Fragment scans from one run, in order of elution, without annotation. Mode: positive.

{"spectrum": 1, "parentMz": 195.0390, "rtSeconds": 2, "peakList": [[139.070, 6], [138.067, 100], [110.072, 7]]}

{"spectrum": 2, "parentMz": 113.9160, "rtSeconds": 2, "peakList": [[103.669, 100]]}

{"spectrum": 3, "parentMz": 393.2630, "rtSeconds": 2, "peakList": [[378.330, 8], [377.315, 25], [355.206, 5], [353.184, 12], [352.160, 7], [351.196, 8], [348.176, 5], [329.170, 6], [315.200, 6], [315.157, 7], [314.119, 9], [313.149, 9], [312.172, 28], [311.166, 100], [310.144, 6], [309.143, 6], [307.157, 5], [307.137, 12], [304.068, 5], [299.941, 5], [268.174, 7], [267.174, 13], [249.878, 5], [241.084, 10], [236.985, 6], [218.995, 8], [201.173, 6], [200.981, 5]]}

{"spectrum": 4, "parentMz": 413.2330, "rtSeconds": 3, "peakList": [[398.297, 39], [396.302, 33], [396.267, 62], [395.107, 33], [372.994, 43], [358.999, 31], [331.961, 30], [329.028, 68], [326.963, 48], [324.995, 54], [316.802, 53], [316.791, 29], [315.818, 63], [314.294, 30], [301.847, 27], [301.141, 100], [298.329, 29], [294.908, 36], [283.783, 31], [283.085, 31], [281.904, 30], [281.114, 29], [247.977, 30], [239.085, 39], [216.886, 40], [210.026, 44], [189.008, 46], [153.019, 37]]}

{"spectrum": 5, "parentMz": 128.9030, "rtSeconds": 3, "peakList": [[113.970, 15], [113.961, 95], [102.047, 100], [84.995, 36], [79.054, 96]]}

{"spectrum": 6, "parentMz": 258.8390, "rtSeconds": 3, "peakList": [[243.088, 28], [238.898, 35], [225.862, 30], [221.017, 20], [218.014, 38], [217.991, 37], [217.958, 87], [217.055, 24], [217.035, 19], [197.991, 27], [192.980, 23], [178.964, 30], [178.910, 30], [177.917, 25], [176.952, 25], [176.930, 73], [175.962, 19], [174.974, 22], [173.998, 69], [173.969, 100], [160.903, 19], [149.092, 20], [137.965, 42], [132.975, 33], [132.943, 24], [110.972, 20], [99.047, 39], [93.973, 32]]}

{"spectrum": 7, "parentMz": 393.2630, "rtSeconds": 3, "peakList": [[377.322, 57], [363.435, 5], [355.189, 5], [354.118, 8], [353.173, 17], [319.171, 6], [314.864, 7], [313.170, 6], [313.114, 6], [312.174, 18], [312.161, 13], [312.142, 9], [311.164, 100], [309.153, 8], [307.133, 8], [294.902, 5], [269.198, 7], [269.186, 6], [268.182, 14], [268.122, 5], [265.202, 7], [221.961, 5], [200.982, 9], [197.135, 5], [173.998, 5], [156.998, 9], [155.986, 14], [137.969, 5]]}

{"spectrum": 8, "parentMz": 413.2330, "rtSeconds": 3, "peakList": [[398.284, 28], [397.294, 100], [374.983, 22], [374.162, 17], [339.805, 18], [338.325, 22], [335.159, 15], [331.965, 22], [327.958, 26], [326.961, 46], [323.940, 18], [309.945, 21], [309.847, 15], [309.817, 29], [303.962, 16], [301.139, 72], [283.928, 14], [275.889, 18], [268.868, 23], [256.932, 14], [246.078, 16], [240.082, 14], [231.899, 20], [211.201, 16], [205.018, 16], [200.017, 15], [117.978, 14], [113.981, 19]]}

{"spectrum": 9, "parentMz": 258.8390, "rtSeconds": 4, "peakList": [[243.083, 17], [233.247, 16], [219.058, 33], [219.019, 23], [217.993, 51], [217.956, 42], [205.992, 19], [202.892, 20], [200.018, 34], [199.116, 18], [194.944, 37], [181.871, 20], [180.023, 22], [176.932, 100], [174.970, 31], [174.008, 19], [173.999, 20], [173.971, 77], [173.957, 19], [172.997, 20], [172.855, 26], [154.979, 26], [150.986, 17], [132.998, 52], [132.940, 43], [129.955, 24], [113.959, 17], [96.939, 19]]}

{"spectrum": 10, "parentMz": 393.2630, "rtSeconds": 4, "peakList": [[378.324, 13], [377.324, 16], [376.166, 5], [356.147, 7], [353.182, 15], [337.296, 5], [332.001, 6], [329.770, 5], [314.922, 6], [313.170, 10], [312.866, 5], [312.175, 23], [312.161, 6], [311.166, 100], [309.155, 22], [307.141, 7], [294.829, 6], [286.101, 5], [269.187, 5], [268.184, 7], [265.191, 9], [247.077, 10], [239.076, 8], [232.024, 6], [228.878, 5], [214.134, 9], [200.987, 8], [153.076, 7]]}

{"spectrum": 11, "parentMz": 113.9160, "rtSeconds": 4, "peakList": [[114.094, 49], [113.963, 100]]}

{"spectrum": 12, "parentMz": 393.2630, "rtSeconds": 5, "peakList": [[378.322, 15], [377.324, 38], [354.169, 7], [353.910, 7], [353.185, 15], [353.171, 9], [352.970, 6], [329.185, 5], [313.167, 12], [312.181, 7], [312.167, 7], [311.166, 100], [310.160, 8], [309.168, 6], [309.149, 8], [301.152, 8], [294.883, 6], [291.334, 7], [281.178, 6], [268.180, 16], [267.101, 6], [259.808, 5], [238.952, 7], [221.960, 5], [201.863, 6], [198.043, 7], [170.996, 10], [141.972, 6]]}

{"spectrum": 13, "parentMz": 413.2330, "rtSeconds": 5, "peakList": [[398.298, 32], [397.291, 22], [397.246, 23], [396.272, 35], [371.192, 19], [354.018, 20], [338.171, 27], [335.831, 19], [334.815, 26], [331.970, 17], [322.890, 20], [301.139, 100], [299.934, 20], [287.062, 22], [280.813, 25], [256.917, 19], [255.957, 22], [255.101, 16], [237.818, 17], [233.066, 33], [227.143, 16], [218.870, 22], [218.012, 18], [217.041, 20], [209.965, 19], [196.016, 16], [173.042, 29], [73.049, 44]]}

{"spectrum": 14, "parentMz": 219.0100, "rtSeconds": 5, "peakList": [[213.152, 11], [207.034, 21], [207.025, 10], [201.045, 100], [193.035, 11], [183.067, 18], [179.090, 15], [178.120, 10], [174.022, 18], [159.123, 22], [159.020, 18], [158.924, 12], [141.010, 47], [139.930, 11], [122.913, 13], [111.085, 11], [109.994, 11], [98.913, 14], [95.977, 19], [95.967, 12], [81.966, 15]]}

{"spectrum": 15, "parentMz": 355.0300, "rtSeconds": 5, "peakList": [[341.031, 31], [341.012, 100], [325.978, 14], [324.995, 18], [317.115, 17], [316.901, 13], [316.004, 18], [313.077, 15], [300.305, 13], [290.055, 12], [270.010, 13], [269.079, 13], [268.060, 14], [267.107, 18], [267.006, 22], [254.869, 20], [233.838, 13], [229.017, 13], [228.888, 12], [217.863, 12], [187.983, 13], [186.985, 12], [172.859, 16], [170.924, 14], [156.999, 14], [147.124, 14], [103.078, 11], [91.059, 13]]}

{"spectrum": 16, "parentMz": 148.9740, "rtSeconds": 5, "peakList": [[130.008, 34], [121.030, 100], [113.008, 5], [111.969, 6], [111.046, 9], [109.972, 7], [109.065, 4], [105.045, 5], [104.048, 9], [102.011, 6], [97.959, 5], [93.030, 10], [88.985, 11], [78.995, 7], [70.959, 12]]}

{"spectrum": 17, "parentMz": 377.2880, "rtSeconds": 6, "peakList": [[339.169, 4], [339.123, 5], [338.409, 5], [338.191, 8], [337.186, 26], [337.169, 19], [336.165, 32], [335.167, 100], [335.020, 7], [334.062, 4], [333.148, 12], [333.128, 13], [319.171, 6], [297.159, 5], [297.143, 5], [296.131, 7], [295.007, 5], [293.895, 5], [267.106, 4], [265.195, 24], [261.893, 6], [251.029, 9], [250.166, 6], [224.061, 5], [211.045, 5], [194.077, 6], [155.984, 6], [153.073, 10]]}

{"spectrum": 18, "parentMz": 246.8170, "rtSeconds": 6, "peakList": [[239.887, 16], [212.967, 31], [210.993, 65], [208.016, 17], [208.003, 43], [207.011, 24], [206.921, 20], [206.909, 20], [205.943, 32], [204.930, 22], [194.959, 27], [192.980, 100], [188.908, 58], [187.911, 44], [185.938, 16], [184.990, 28], [182.991, 17], [182.938, 17], [176.981, 21], [167.194, 18], [166.979, 31], [165.953, 15], [164.963, 23], [162.130, 19], [159.987, 15], [149.133, 20], [109.974, 16], [65.041, 20]]}

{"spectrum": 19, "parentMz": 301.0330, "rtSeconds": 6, "peakList": [[286.100, 24], [285.166, 10], [285.103, 74], [285.085, 32], [283.064, 13], [283.047, 25], [282.048, 24], [268.986, 25], [268.006, 17], [266.996, 56], [262.850, 11], [258.892, 10], [244.886, 13], [235.870, 27], [218.865, 12], [217.952, 13], [217.861, 87], [217.047, 20], [216.976, 15], [190.871, 14], [174.877, 18], [173.871, 75], [172.860, 100], [171.873, 13], [145.873, 23], [144.868, 18], [143.861, 12], [129.881, 23]]}

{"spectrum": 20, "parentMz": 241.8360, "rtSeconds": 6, "peakList": [[227.076, 24], [223.121, 26], [207.034, 34], [203.186, 23], [203.170, 22], [203.110, 24], [202.005, 21], [200.981, 24], [199.933, 36], [186.920, 34], [185.903, 32], [184.856, 23], [183.942, 26], [183.929, 100], [175.984, 24], [175.161, 28], [168.034, 59], [161.134, 66], [160.984, 23], [160.962, 28], [158.980, 23], [157.976, 31], [157.873, 26], [149.134, 22], [141.924, 68], [125.131, 22], [124.971, 34], [115.977, 28]]}

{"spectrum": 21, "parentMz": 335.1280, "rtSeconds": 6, "peakList": [[300.879, 29], [296.014, 16], [295.142, 16], [295.131, 34], [295.011, 36], [294.978, 28], [294.151, 15], [294.118, 18], [293.226, 19], [276.972, 27], [262.955, 35], [256.858, 17], [256.060, 15], [255.100, 23], [254.866, 17], [254.089, 14], [253.949, 21], [253.854, 28], [253.083, 14], [253.051, 21], [252.018, 30], [251.024, 100], [249.004, 36], [242.980, 17], [242.067, 18], [226.878, 30], [210.870, 31], [170.996, 17]]}

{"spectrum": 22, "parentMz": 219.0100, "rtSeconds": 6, "peakList": [[207.133, 20], [207.031, 64], [203.144, 21], [202.084, 11], [202.050, 24], [201.091, 10], [201.047, 100], [184.014, 18], [182.995, 9], [181.122, 12], [179.998, 12], [179.128, 14], [177.150, 21], [177.038, 12], [177.011, 9], [172.079, 14], [161.095, 10], [159.018, 27], [158.925, 35], [155.006, 9], [141.012, 67], [139.966, 14], [133.984, 17], [119.052, 39], [95.976, 23], [92.048, 12], [83.966, 11], [72.937, 15]]}

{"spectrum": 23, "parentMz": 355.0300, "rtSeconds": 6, "peakList": [[342.016, 25], [341.026, 100], [341.006, 43], [340.118, 23], [338.263, 34], [322.151, 28], [317.068, 27], [315.905, 38], [313.192, 27], [299.221, 44], [298.832, 27], [295.193, 40], [278.975, 41], [273.881, 23], [269.081, 50], [268.968, 25], [267.989, 29], [267.015, 56], [266.997, 76], [246.825, 24], [240.897, 22], [238.046, 25], [237.005, 31], [204.989, 27], [200.975, 46], [183.044, 33], [182.952, 29], [103.077, 54]]}

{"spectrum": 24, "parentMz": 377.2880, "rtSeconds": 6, "peakList": [[341.017, 9], [337.177, 22], [336.183, 8], [336.171, 24], [335.165, 100], [335.104, 5], [334.147, 9], [333.148, 17], [321.083, 6], [319.013, 5], [318.791, 5], [310.911, 5], [307.137, 5], [298.116, 7], [297.149, 18], [297.109, 6], [294.027, 5], [265.192, 12], [254.299, 4], [252.830, 5], [251.017, 18], [246.808, 5], [219.869, 5], [218.868, 7], [217.857, 6], [194.082, 12], [181.070, 5], [153.075, 8]]}

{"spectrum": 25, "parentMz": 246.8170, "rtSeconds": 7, "peakList": [[245.230, 29], [238.898, 23], [236.893, 29], [232.066, 42], [229.999, 27], [229.105, 50], [229.004, 26], [212.987, 23], [212.966, 52], [210.992, 100], [210.028, 29], [207.998, 89], [206.922, 92], [206.208, 32], [205.008, 37], [204.019, 44], [203.000, 26], [193.984, 36], [192.986, 98], [188.909, 31], [182.023, 25], [172.918, 29], [166.977, 60], [166.944, 27], [160.990, 35], [155.077, 31], [137.966, 62], [109.983, 29]]}

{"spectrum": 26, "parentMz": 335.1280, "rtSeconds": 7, "peakList": [[320.861, 14], [300.877, 12], [298.093, 13], [297.117, 40], [295.133, 13], [295.015, 60], [294.973, 12], [277.979, 21], [276.969, 21], [275.964, 12], [256.875, 29], [255.107, 22], [254.878, 23], [253.949, 15], [253.095, 12], [253.083, 11], [252.025, 12], [251.079, 14], [251.022, 100], [236.969, 17], [233.847, 12], [219.858, 14], [217.860, 11], [212.826, 25], [209.872, 16], [207.944, 19], [160.966, 15], [109.979, 22]]}

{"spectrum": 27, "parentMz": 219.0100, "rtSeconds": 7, "peakList": [[207.136, 8], [207.036, 8], [206.106, 12], [205.128, 13], [204.081, 8], [202.052, 14], [201.055, 30], [201.044, 100], [199.933, 15], [191.112, 8], [183.935, 17], [183.924, 8], [165.046, 8], [159.020, 16], [158.907, 19], [154.998, 14], [142.902, 11], [142.014, 9], [141.012, 72], [139.966, 31], [129.072, 8], [122.974, 8], [121.063, 8], [119.949, 17], [116.032, 10], [115.940, 21], [114.961, 10], [95.974, 35]]}

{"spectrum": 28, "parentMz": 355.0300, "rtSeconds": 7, "peakList": [[341.017, 100], [340.250, 31], [339.103, 19], [338.975, 21], [320.956, 14], [313.854, 14], [309.156, 17], [305.876, 18], [281.879, 14], [271.184, 17], [270.846, 17], [266.996, 16], [258.844, 25], [255.879, 16], [254.866, 18], [252.842, 24], [251.082, 15], [245.049, 19], [238.848, 19], [230.908, 33], [229.044, 14], [228.874, 16], [226.858, 19], [224.869, 13], [196.990, 16], [183.005, 27], [169.020, 21], [144.013, 14]]}

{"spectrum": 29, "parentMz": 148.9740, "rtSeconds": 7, "peakList": [[146.178, 11], [133.050, 6], [133.022, 4], [130.012, 16], [122.033, 17], [121.079, 6], [121.029, 100], [111.969, 16], [102.011, 12], [93.033, 30], [79.002, 13], [65.037, 6]]}

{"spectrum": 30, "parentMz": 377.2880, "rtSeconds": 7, "peakList": [[370.791, 8], [344.963, 6], [338.180, 14], [337.193, 10], [337.176, 25], [337.147, 10], [336.173, 31], [335.842, 7], [335.167, 100], [334.145, 7], [333.158, 14], [333.142, 15], [319.174, 6], [318.792, 12], [297.151, 22], [297.074, 7], [295.009, 12], [293.148, 6], [274.802, 6], [268.835, 6], [265.196, 37], [253.190, 7], [251.169, 6], [234.064, 7], [222.078, 8], [207.055, 7], [155.982, 9], [153.072, 10]]}

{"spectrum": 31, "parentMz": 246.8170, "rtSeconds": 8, "peakList": [[245.228, 26], [232.078, 35], [229.938, 22], [229.000, 21], [222.923, 21], [212.985, 60], [212.966, 81], [211.995, 23], [210.991, 62], [208.006, 100], [206.915, 33], [206.138, 22], [206.001, 22], [205.020, 32], [204.024, 42], [203.920, 26], [197.875, 21], [194.976, 38], [194.959, 95], [192.982, 50], [188.902, 55], [184.989, 26], [166.981, 65], [160.995, 21], [149.909, 40], [144.919, 24], [138.093, 21], [137.967, 32]]}

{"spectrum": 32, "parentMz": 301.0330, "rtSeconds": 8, "peakList": [[285.106, 34], [285.016, 13], [283.060, 19], [283.047, 9], [282.051, 28], [268.977, 15], [268.965, 12], [267.997, 13], [267.000, 49], [263.863, 13], [262.858, 18], [235.863, 14], [218.874, 15], [218.865, 31], [217.860, 63], [215.995, 21], [215.029, 9], [190.870, 39], [177.970, 21], [173.870, 100], [173.026, 9], [172.862, 74], [171.874, 11], [171.011, 11], [170.867, 13], [154.020, 10], [129.879, 24], [128.879, 15]]}

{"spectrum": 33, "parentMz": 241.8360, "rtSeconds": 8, "peakList": [[240.244, 44], [225.100, 38], [225.055, 35], [213.200, 37], [204.925, 41], [203.955, 42], [203.089, 99], [203.005, 78], [201.870, 58], [200.940, 65], [185.968, 36], [183.935, 35], [182.984, 35], [182.961, 49], [175.114, 91], [166.956, 45], [163.007, 45], [161.992, 42], [159.023, 42], [158.905, 55], [156.993, 52], [156.964, 58], [156.010, 100], [155.970, 67], [142.901, 49], [141.062, 70], [127.980, 35], [113.969, 32]]}

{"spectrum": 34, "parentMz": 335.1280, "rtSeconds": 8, "peakList": [[317.248, 10], [316.150, 11], [297.118, 29], [295.195, 13], [295.137, 21], [295.012, 48], [294.976, 12], [293.014, 10], [279.176, 10], [277.969, 10], [276.967, 21], [256.863, 28], [256.846, 14], [255.852, 16], [255.103, 11], [254.868, 30], [253.854, 19], [252.026, 20], [251.025, 100], [249.005, 25], [247.957, 11], [235.941, 16], [233.906, 12], [219.918, 16], [198.997, 11], [183.011, 19], [176.963, 9], [165.038, 12]]}

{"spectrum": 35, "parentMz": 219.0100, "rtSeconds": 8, "peakList": [[207.034, 46], [206.116, 19], [205.110, 12], [202.050, 21], [201.143, 12], [201.046, 100], [183.931, 17], [182.042, 17], [181.023, 13], [180.173, 14], [179.130, 18], [179.082, 13], [177.151, 14], [176.932, 15], [173.074, 12], [173.051, 22], [159.016, 14], [158.096, 21], [141.009, 72], [140.960, 16], [139.972, 18], [135.968, 12], [119.050, 18], [111.965, 23], [96.960, 15], [95.972, 23], [91.052, 16], [77.041, 12]]}

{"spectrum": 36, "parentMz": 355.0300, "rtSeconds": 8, "peakList": [[341.018, 100], [340.237, 48], [319.110, 24], [317.054, 21], [317.018, 24], [316.916, 15], [312.144, 26], [297.813, 24], [295.839, 20], [284.066, 14], [271.908, 18], [270.899, 27], [269.087, 26], [269.041, 14], [268.076, 13], [267.999, 13], [260.325, 16], [254.866, 36], [246.116, 17], [242.850, 14], [239.969, 15], [230.891, 16], [229.014, 14], [218.876, 14], [188.860, 17], [169.008, 17], [158.925, 14], [149.131, 16]]}

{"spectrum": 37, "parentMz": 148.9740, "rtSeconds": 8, "peakList": [[134.060, 12], [133.019, 11], [131.009, 15], [130.970, 10], [130.007, 25], [128.955, 10], [122.050, 11], [121.027, 100], [105.073, 9], [96.079, 6], [93.033, 42], [91.051, 5], [78.999, 10], [77.039, 10], [70.956, 14], [65.037, 22]]}

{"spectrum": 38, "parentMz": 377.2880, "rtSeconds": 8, "peakList": [[340.220, 5], [337.178, 54], [337.114, 6], [336.167, 42], [335.168, 100], [335.025, 6], [334.162, 10], [333.146, 8], [331.126, 6], [320.832, 6], [320.184, 7], [319.175, 11], [307.137, 7], [295.015, 5], [295.004, 5], [294.069, 5], [276.852, 8], [266.194, 5], [265.198, 14], [254.091, 6], [252.815, 9], [251.184, 6], [251.024, 12], [236.141, 10], [218.064, 5], [201.864, 5], [188.909, 5], [153.074, 10]]}

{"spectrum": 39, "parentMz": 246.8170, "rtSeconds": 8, "peakList": [[238.896, 58], [232.079, 51], [231.031, 19], [229.111, 62], [212.990, 25], [212.969, 44], [210.992, 88], [209.006, 27], [208.004, 39], [207.097, 18], [206.919, 58], [206.036, 20], [205.944, 28], [205.016, 20], [204.071, 22], [201.007, 21], [192.979, 96], [190.932, 27], [188.945, 18], [188.906, 100], [184.988, 29], [183.035, 18], [167.971, 21], [166.981, 24], [163.005, 20], [158.972, 32], [158.928, 18], [133.112, 33]]}

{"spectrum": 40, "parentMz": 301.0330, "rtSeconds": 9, "peakList": [[285.103, 46], [284.096, 14], [283.055, 22], [282.055, 21], [269.976, 12], [268.979, 35], [266.997, 47], [263.214, 17], [261.197, 13], [261.052, 18], [259.164, 10], [245.965, 16], [243.214, 10], [241.044, 10], [235.869, 21], [233.873, 10], [218.871, 10], [217.859, 82], [215.859, 12], [174.877, 15], [173.870, 57], [172.861, 100], [161.865, 10], [145.878, 17], [144.871, 10], [143.857, 21], [137.964, 10], [128.872, 27]]}

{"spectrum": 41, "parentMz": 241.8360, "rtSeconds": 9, "peakList": [[227.130, 40], [200.977, 35], [197.132, 100], [194.077, 41], [192.889, 49], [189.177, 34], [184.926, 50], [183.933, 79], [165.918, 45], [159.971, 42], [156.974, 39], [156.091, 52], [156.018, 49], [156.002, 34], [155.988, 84], [155.978, 44], [150.925, 35], [141.917, 43], [137.965, 44], [135.092, 39], [131.939, 51], [131.087, 49], [130.966, 51], [129.970, 37], [116.974, 34], [101.939, 52], [95.088, 55], [88.077, 45]]}

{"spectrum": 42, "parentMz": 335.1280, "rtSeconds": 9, "peakList": [[300.871, 9], [297.109, 22], [295.137, 18], [295.009, 19], [294.980, 9], [293.060, 8], [289.069, 8], [288.035, 13], [279.224, 9], [279.176, 8], [277.963, 12], [276.967, 20], [275.962, 21], [265.091, 8], [256.943, 11], [255.860, 12], [255.102, 11], [254.865, 13], [253.955, 9], [253.850, 16], [251.023, 100], [249.013, 9], [235.939, 11], [222.070, 10], [216.838, 8], [179.980, 8], [154.998, 10], [150.984, 14]]}

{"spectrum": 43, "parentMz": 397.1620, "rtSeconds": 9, "peakList": [[379.336, 54], [378.327, 44], [378.314, 100], [362.098, 57], [359.045, 56], [358.159, 85], [357.143, 49], [357.091, 47], [356.775, 42], [355.077, 56], [335.327, 61], [335.054, 50], [317.096, 67], [314.752, 50], [311.821, 47], [310.131, 51], [309.145, 89], [295.206, 43], [283.064, 77], [280.856, 68], [254.903, 60], [249.846, 51], [247.967, 58], [225.171, 57], [200.983, 42], [200.856, 51], [183.031, 91], [159.122, 44]]}

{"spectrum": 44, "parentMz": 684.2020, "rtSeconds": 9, "peakList": [[642.250, 17], [542.195, 8], [516.858, 9], [495.572, 11], [464.012, 12], [431.091, 27], [430.091, 14], [429.097, 31], [429.078, 16], [415.050, 13], [400.985, 13], [356.069, 25], [355.068, 78], [355.040, 11], [343.003, 11], [342.138, 9], [342.024, 32], [341.016, 100], [295.107, 16], [282.053, 14], [281.049, 46], [268.000, 28], [266.991, 15], [246.088, 9], [222.092, 13], [221.089, 38], [207.031, 20], [147.070, 11]]}

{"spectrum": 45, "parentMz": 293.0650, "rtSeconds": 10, "peakList": [[255.067, 100], [254.875, 35], [254.005, 22], [253.874, 22], [253.835, 23], [253.079, 27], [252.087, 16], [251.992, 18], [251.046, 17], [249.054, 19], [249.037, 33], [234.918, 31], [227.873, 23], [226.870, 43], [225.888, 19], [224.881, 33], [214.916, 18], [213.022, 24], [211.958, 21], [209.823, 18], [201.041, 19], [195.011, 44], [192.964, 19], [180.863, 18], [167.017, 16], [165.999, 18], [141.975, 22], [138.979, 26]]}

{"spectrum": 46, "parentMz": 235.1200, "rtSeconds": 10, "peakList": [[235.119, 32], [218.929, 35], [217.951, 31], [197.978, 20], [197.934, 22], [196.995, 35], [196.090, 59], [195.933, 55], [195.089, 100], [194.983, 27], [194.961, 65], [194.949, 40], [193.016, 28], [192.975, 95], [189.048, 29], [189.020, 69], [179.103, 29], [178.909, 32], [175.914, 78], [174.928, 26], [154.904, 20], [152.898, 59], [148.986, 45], [146.974, 58], [145.017, 27], [140.994, 25], [133.912, 45], [100.969, 25]]}

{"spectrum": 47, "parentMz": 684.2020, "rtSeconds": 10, "peakList": [[684.200, 8], [637.169, 10], [564.071, 8], [550.731, 8], [527.836, 14], [496.368, 7], [480.240, 9], [431.087, 29], [430.102, 15], [430.087, 19], [429.084, 82], [357.069, 11], [356.069, 13], [355.084, 16], [355.068, 54], [342.017, 51], [341.018, 100], [317.266, 13], [296.094, 9], [282.051, 7], [281.045, 31], [267.000, 23], [243.092, 11], [225.050, 15], [222.095, 11], [221.083, 25], [207.030, 40], [147.066, 10]]}

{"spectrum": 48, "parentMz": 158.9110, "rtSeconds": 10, "peakList": [[149.013, 13], [145.070, 13], [143.083, 44], [142.902, 11], [141.961, 38], [141.953, 19], [139.985, 18], [133.097, 46], [133.071, 22], [133.063, 91], [124.990, 29], [124.893, 33], [122.967, 100], [121.020, 26], [120.976, 27], [120.091, 19], [119.052, 32], [118.035, 10], [117.034, 32], [105.071, 16], [99.970, 60], [98.965, 68], [98.063, 44], [98.047, 52], [97.968, 35]]}

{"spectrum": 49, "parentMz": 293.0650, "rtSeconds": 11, "peakList": [[277.215, 33], [275.047, 22], [275.020, 31], [256.271, 31], [255.069, 78], [254.867, 35], [254.088, 25], [254.047, 21], [253.094, 53], [253.057, 36], [252.085, 25], [252.006, 21], [251.073, 37], [249.039, 27], [229.054, 21], [226.874, 100], [217.861, 76], [217.130, 48], [213.019, 56], [201.164, 26], [201.044, 32], [180.870, 44], [173.866, 27], [165.034, 55], [144.874, 31], [135.001, 21], [133.006, 21], [113.062, 21]]}

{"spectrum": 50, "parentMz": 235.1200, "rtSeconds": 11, "peakList": [[220.148, 18], [220.068, 30], [201.065, 17], [197.002, 19], [195.978, 16], [195.939, 30], [195.926, 41], [195.914, 21], [195.088, 100], [194.955, 91], [193.934, 68], [192.980, 38], [191.048, 17], [189.042, 43], [179.109, 29], [177.905, 39], [156.927, 19], [156.888, 22], [153.000, 19], [152.940, 17], [152.905, 18], [149.914, 20], [148.989, 20], [146.975, 44], [145.016, 51], [123.116, 22], [122.938, 23], [109.111, 18]]}

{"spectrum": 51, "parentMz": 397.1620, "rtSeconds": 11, "peakList": [[378.328, 52], [363.050, 58], [359.180, 63], [358.153, 59], [356.970, 57], [354.134, 92], [350.067, 57], [325.043, 68], [318.742, 70], [317.789, 65], [316.918, 80], [312.969, 77], [311.161, 59], [311.134, 63], [309.177, 60], [309.151, 100], [289.925, 54], [279.822, 94], [276.827, 66], [269.127, 87], [268.110, 59], [253.057, 52], [250.023, 52], [222.092, 68], [220.861, 63], [183.002, 52], [172.980, 53], [113.972, 52]]}

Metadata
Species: Lecanicillium psalliotae
Instrument: Xevo TQ MS
Study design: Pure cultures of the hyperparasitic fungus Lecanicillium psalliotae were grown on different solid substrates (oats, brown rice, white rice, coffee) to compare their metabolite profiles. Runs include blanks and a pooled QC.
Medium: oats
Strain: H35
Study: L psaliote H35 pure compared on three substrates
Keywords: Hyperparasite fungi
MassIVE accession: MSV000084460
